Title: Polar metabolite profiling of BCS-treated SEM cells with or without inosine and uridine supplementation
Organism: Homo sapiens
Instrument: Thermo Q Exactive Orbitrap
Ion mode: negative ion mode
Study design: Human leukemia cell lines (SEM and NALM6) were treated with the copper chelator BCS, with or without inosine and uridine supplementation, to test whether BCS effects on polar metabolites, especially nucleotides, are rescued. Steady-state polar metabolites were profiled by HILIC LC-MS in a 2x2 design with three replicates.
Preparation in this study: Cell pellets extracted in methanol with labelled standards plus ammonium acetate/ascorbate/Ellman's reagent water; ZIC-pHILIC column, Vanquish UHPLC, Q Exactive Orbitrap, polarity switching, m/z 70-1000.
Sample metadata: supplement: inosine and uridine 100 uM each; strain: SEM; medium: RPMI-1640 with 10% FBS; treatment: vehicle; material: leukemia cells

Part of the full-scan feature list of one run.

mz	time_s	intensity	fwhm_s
118.006	1003	2.4e4	9
217.977	1003	1.9e4	18
208.935	1005	1.2e5	90
341.109	1005	2.2e4	62
163.078	1005	2.0e4	7
456.940	1005	1.9e4	28
112.990	1006	2.0e5	10
74.994	1006	4.8e4	18
101.036	1006	2.1e4	15
174.910	1006	1.9e4	26
132.869	1008	1.3e5	131
313.931	1008	2.9e4	44
197.997	1008	2.5e4	16
174.014	1008	1.9e4	51
134.866	1009	8.1e4	108
209.935	1009	2.0e4	17
189.005	1011	2.0e4	6
111.010	1012	3.5e5	9
242.904	1013	2.7e4	61
244.987	1013	2.4e4	9
189.041	1013	2.1e4	22
226.182	1013	2.1e4	11
380.047	1014	1.9e4	17
226.997	1016	3.1e5	94
338.989	1016	2.0e4	10
258.008	1016	1.8e4	9
392.863	1017	4.2e4	51
234.922	1017	2.5e4	42
417.031	1017	1.9e4	22
236.005	1018	3.1e4	33
235.954	1018	3.0e4	24
123.021	1018	2.3e4	31
193.025	1018	2.1e4	11
213.187	1018	1.9e4	15
154.089	1018	1.8e4	43
111.010	1019	4.1e5	27
254.016	1019	7.7e4	36
136.864	1019	4.0e4	70
175.018	1019	3.8e4	9
427.958	1019	2.3e4	39
276.017	1019	2.2e4	35
121.001	1019	2.0e4	15
187.062	1020	2.7e4	83
182.932	1020	2.0e4	26
252.994	1020	1.9e4	40
144.003	1020	1.9e4	27
112.990	1022	2.0e5	15
216.052	1022	2.1e4	36
277.145	1022	2.1e4	37
101.036	1022	1.9e4	27
182.047	1022	1.8e4	23
125.902	1023	2.5e4	42
126.987	1023	2.5e4	22
99.009	1024	4.9e5	35
175.033	1024	3.3e4	9
137.045	1024	2.9e4	31
192.031	1024	2.0e4	15
117.021	1025	3.8e5	61
188.983	1025	2.6e4	40
426.991	1025	2.2e4	21
290.945	1025	2.2e4	11
197.997	1025	2.1e4	5
156.003	1025	2.0e4	13
127.016	1025	2.0e4	15
223.997	1025	2.0e4	17
120.047	1025	1.8e4	9
169.027	1027	2.0e4	18
192.974	1027	1.8e4	18
250.145	1028	2.2e4	11
211.984	1028	2.1e4	34
182.957	1028	2.0e4	11
186.115	1029	2.0e4	11
520.810	1030	2.1e4	9
426.859	1030	2.0e4	18
142.052	1030	1.9e4	10
94.977	1033	2.4e4	7
83.025	1034	2.4e4	23
234.933	1034	1.9e4	12
282.897	1034	1.9e4	12
159.104	1035	1.8e4	11
122.969	1047	4.7e5	23
